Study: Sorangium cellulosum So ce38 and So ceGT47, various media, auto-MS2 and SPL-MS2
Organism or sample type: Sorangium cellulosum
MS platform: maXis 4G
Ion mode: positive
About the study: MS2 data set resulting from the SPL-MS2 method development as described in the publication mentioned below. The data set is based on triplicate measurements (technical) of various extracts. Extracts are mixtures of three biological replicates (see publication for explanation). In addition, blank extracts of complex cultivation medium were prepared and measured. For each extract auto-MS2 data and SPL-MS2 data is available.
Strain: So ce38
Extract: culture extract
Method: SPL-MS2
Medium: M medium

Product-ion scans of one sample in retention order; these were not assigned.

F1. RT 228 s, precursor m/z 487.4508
{"peaks": {"166.0867": 34, "211.1443": 1000, "212.1475": 177, "213.1501": 30, "231.1126": 134, "232.1165": 24, "245.1289": 27, "249.1595": 70, "277.1180": 204, "277.1548": 387, "278.1206": 55, "278.1588": 80, "320.1597": 42}}

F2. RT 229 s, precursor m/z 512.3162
{"peaks": {"197.1272": 111, "213.1242": 116, "214.1247": 50, "221.1062": 42, "271.1773": 109, "272.1749": 51, "299.1383": 56, "407.7363": 46, "512.3190": 1000}}

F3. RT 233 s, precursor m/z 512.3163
{"peaks": {"175.1224": 59, "213.1240": 94, "235.1226": 52, "271.1781": 57, "332.2196": 101, "365.2129": 59, "366.1956": 53, "370.6980": 72, "401.2095": 72, "451.7359": 57, "475.7556": 69, "500.7699": 67, "501.2730": 55, "512.3185": 1000}}

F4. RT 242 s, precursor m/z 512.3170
{"peaks": {"175.1183": 90, "213.1225": 153, "265.1100": 47, "267.1103": 480, "268.1131": 137, "271.1756": 147, "272.1779": 50, "389.2135": 58, "391.7113": 57, "512.3176": 1000}}

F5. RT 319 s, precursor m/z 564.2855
{"peaks": {"169.0966": 141, "197.1288": 146, "233.1275": 110, "235.1073": 255, "247.1107": 116, "261.1247": 79, "300.1914": 1000, "301.1956": 204, "360.1566": 85, "368.1599": 127, "414.2479": 76, "451.2393": 127, "465.2132": 103, "562.2844": 88}}

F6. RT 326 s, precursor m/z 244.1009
{"peaks": {"180.0488": 120, "208.0792": 1000, "209.0831": 125, "226.0885": 85}}

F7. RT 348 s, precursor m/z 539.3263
{"peaks": {"169.1337": 392, "183.1127": 70, "197.1286": 711, "198.1295": 77, "211.1071": 112, "231.1705": 214, "308.1604": 656, "309.1621": 107, "328.2231": 1000, "329.2256": 224, "379.2351": 154, "407.2281": 97, "501.2235": 65, "501.5514": 71}}

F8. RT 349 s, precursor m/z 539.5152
{"peaks": {"169.1340": 270, "170.1356": 45, "183.1127": 41, "197.1287": 529, "198.1320": 43, "225.1228": 48, "231.1709": 146, "308.1600": 540, "309.1616": 75, "310.2105": 40, "328.2232": 1000, "329.2250": 166, "379.2334": 146, "407.2297": 97}}

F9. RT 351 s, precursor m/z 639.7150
{"peaks": {"169.1341": 136, "197.1287": 410, "213.1607": 136, "231.1709": 179, "296.1964": 434, "297.2003": 107, "310.2116": 140, "409.2810": 194, "427.2907": 1000, "428.2943": 279, "506.2213": 150, "506.5586": 91, "506.8868": 171, "507.2222": 89}}

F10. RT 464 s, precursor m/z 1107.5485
{"peaks": {"161.1182": 92, "245.1033": 117, "253.1069": 249, "257.1028": 132, "271.1177": 582, "272.1192": 120, "289.1287": 217, "307.1382": 345, "321.1542": 1000, "321.1901": 297, "322.1571": 166, "322.1941": 73, "431.1907": 104, "467.2112": 86}}

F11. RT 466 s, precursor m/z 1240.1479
{"peaks": {"253.1071": 133, "257.1017": 85, "271.1180": 485, "289.1283": 114, "307.1393": 235, "321.1552": 1000, "321.1909": 300, "322.1581": 188, "322.1937": 71, "431.1912": 117, "439.1808": 222, "467.2130": 125, "481.2274": 67, "481.2633": 69}}

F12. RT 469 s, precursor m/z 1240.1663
{"peaks": {"253.1069": 168, "257.1016": 89, "271.1178": 479, "289.1280": 162, "307.1382": 273, "321.1543": 1000, "321.1906": 307, "322.1573": 177, "322.1934": 76, "431.1914": 152, "439.1804": 274, "467.2112": 113, "481.2260": 83, "481.2621": 76}}

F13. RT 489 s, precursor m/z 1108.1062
{"peaks": {"161.0802": 60, "161.1170": 77, "245.1008": 85, "253.1069": 260, "257.1028": 106, "271.1172": 591, "272.1206": 116, "289.1279": 170, "307.1388": 271, "321.1546": 1000, "321.1905": 418, "322.1575": 196, "431.1907": 94, "467.2094": 99}}

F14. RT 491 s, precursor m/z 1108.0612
{"peaks": {"245.1013": 64, "253.1075": 203, "257.1018": 65, "271.1178": 477, "272.1215": 88, "289.1282": 145, "303.1430": 79, "307.1388": 303, "321.1547": 1000, "321.1904": 358, "322.1575": 196, "322.1935": 83, "431.1894": 109, "467.2112": 91}}

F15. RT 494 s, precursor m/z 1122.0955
{"peaks": {"161.0811": 43, "161.1187": 48, "253.1441": 39, "271.1176": 217, "289.1288": 73, "303.1438": 69, "321.1543": 1000, "321.1912": 240, "322.1577": 174, "322.1932": 87, "481.2269": 51, "481.2620": 42, "869.3821": 150, "870.3885": 80}}

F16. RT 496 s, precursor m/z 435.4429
{"peaks": {"170.0612": 786, "221.0550": 540, "227.0819": 753, "235.1125": 420, "245.0548": 426, "245.0973": 520, "262.1230": 693, "263.1049": 1000, "264.1086": 413, "280.1362": 633, "326.1203": 426, "328.1314": 613, "345.1533": 620, "401.1452": 473}}

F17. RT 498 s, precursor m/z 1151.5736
{"peaks": {"171.1385": 110, "177.0751": 151, "189.1494": 130, "321.1547": 333, "322.1561": 140, "323.1329": 145, "337.1487": 112, "365.2139": 137, "435.1941": 190, "436.1990": 108, "869.3843": 1000, "870.3870": 373, "871.3896": 170, "887.3906": 150}}

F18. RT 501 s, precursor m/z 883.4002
{"peaks": {"435.1952": 94, "435.6969": 97, "436.1977": 61, "594.2547": 62, "731.3382": 123, "745.3570": 63, "851.3687": 162, "865.3879": 81, "866.3918": 56, "867.3681": 57, "869.3831": 1000, "870.3859": 594, "871.3884": 153, "883.3983": 218}}

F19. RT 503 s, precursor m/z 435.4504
{"peaks": {"170.0615": 1000, "207.1170": 514, "221.0543": 728, "227.0835": 647, "230.1304": 514, "235.1119": 647, "245.0968": 503, "258.1213": 381, "262.1241": 480, "263.1077": 688, "280.1333": 387, "328.1304": 532, "345.1559": 474, "401.1489": 439}}

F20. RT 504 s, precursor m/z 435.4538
{"peaks": {"170.0580": 379, "199.0848": 416, "219.1167": 349, "245.1007": 410, "252.1333": 421, "258.1183": 343, "259.1302": 464, "263.1064": 1000, "264.1100": 542, "280.1353": 385, "328.1303": 452, "344.1701": 428, "345.1562": 440, "401.1486": 355}}

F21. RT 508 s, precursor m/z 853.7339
{"peaks": {"258.1237": 116, "315.1468": 94, "403.1627": 98, "416.1925": 100, "433.2184": 94, "560.2488": 160, "578.2606": 279, "579.2644": 134, "596.2714": 186, "817.3654": 143, "818.3729": 94, "835.3750": 1000, "836.3789": 536, "837.3810": 172}}

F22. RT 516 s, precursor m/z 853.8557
{"peaks": {"258.1237": 103, "403.1649": 82, "438.2011": 91, "560.2511": 130, "578.2610": 277, "579.2628": 96, "596.2704": 187, "649.2967": 95, "715.3436": 78, "817.3646": 163, "818.3704": 82, "835.3779": 1000, "836.3807": 502, "837.3840": 137}}

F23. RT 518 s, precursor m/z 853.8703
{"peaks": {"258.1237": 127, "403.1654": 82, "420.1940": 79, "438.2033": 124, "560.2479": 166, "578.2604": 232, "596.2717": 163, "649.2963": 94, "715.3442": 80, "817.3646": 153, "818.3673": 85, "835.3776": 1000, "836.3789": 487, "837.3799": 121}}

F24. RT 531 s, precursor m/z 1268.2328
{"peaks": {"171.1382": 120, "189.1485": 80, "253.1070": 124, "257.1020": 80, "271.1179": 378, "289.1279": 112, "293.1227": 58, "307.1389": 263, "321.1550": 1000, "322.1574": 154, "349.2225": 295, "431.1915": 93, "439.1808": 226, "467.2122": 104}}

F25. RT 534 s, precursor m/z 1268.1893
{"peaks": {"171.1382": 113, "189.1488": 90, "253.1069": 116, "257.1017": 71, "271.1178": 367, "289.1282": 114, "307.1388": 231, "321.1550": 1000, "322.1579": 159, "349.2221": 325, "350.2252": 68, "431.1906": 90, "439.1807": 228, "467.2119": 98}}

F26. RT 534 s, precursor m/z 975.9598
{"peaks": {"171.1381": 438, "189.1489": 202, "253.1070": 303, "257.1014": 163, "271.1179": 806, "281.1741": 132, "289.1277": 288, "307.1389": 352, "321.1541": 1000, "322.1576": 173, "349.2220": 365, "431.1917": 125, "439.1797": 158, "467.2117": 114}}

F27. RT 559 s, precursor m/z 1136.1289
{"peaks": {"171.1379": 248, "189.1484": 146, "239.0911": 87, "253.1073": 128, "271.1177": 491, "272.1211": 73, "281.1740": 105, "289.1278": 170, "307.1379": 234, "321.1544": 1000, "322.1579": 159, "349.2216": 302, "431.1902": 76, "467.2110": 80}}

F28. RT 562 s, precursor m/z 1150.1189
{"peaks": {"161.0815": 32, "171.1384": 182, "189.1488": 143, "253.1072": 34, "271.1179": 194, "281.1743": 65, "289.1290": 43, "303.1437": 54, "321.1551": 1000, "322.1579": 165, "323.1597": 36, "349.2220": 308, "350.2256": 71, "481.2271": 50}}

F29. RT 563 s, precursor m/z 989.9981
{"peaks": {"171.1386": 294, "189.1490": 128, "253.1069": 50, "271.1171": 263, "272.1209": 60, "281.1736": 63, "289.1283": 83, "303.1428": 90, "321.1544": 1000, "322.1565": 169, "323.1590": 60, "349.2219": 287, "350.2249": 75, "413.1803": 58}}

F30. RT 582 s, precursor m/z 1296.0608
{"peaks": {"171.1381": 167, "189.1479": 143, "253.1067": 149, "271.1186": 330, "289.1273": 159, "307.1389": 312, "321.1544": 1000, "322.1582": 290, "349.2204": 434, "417.1769": 101, "431.1933": 128, "467.2130": 177, "509.2982": 118, "1149.5895": 98}}
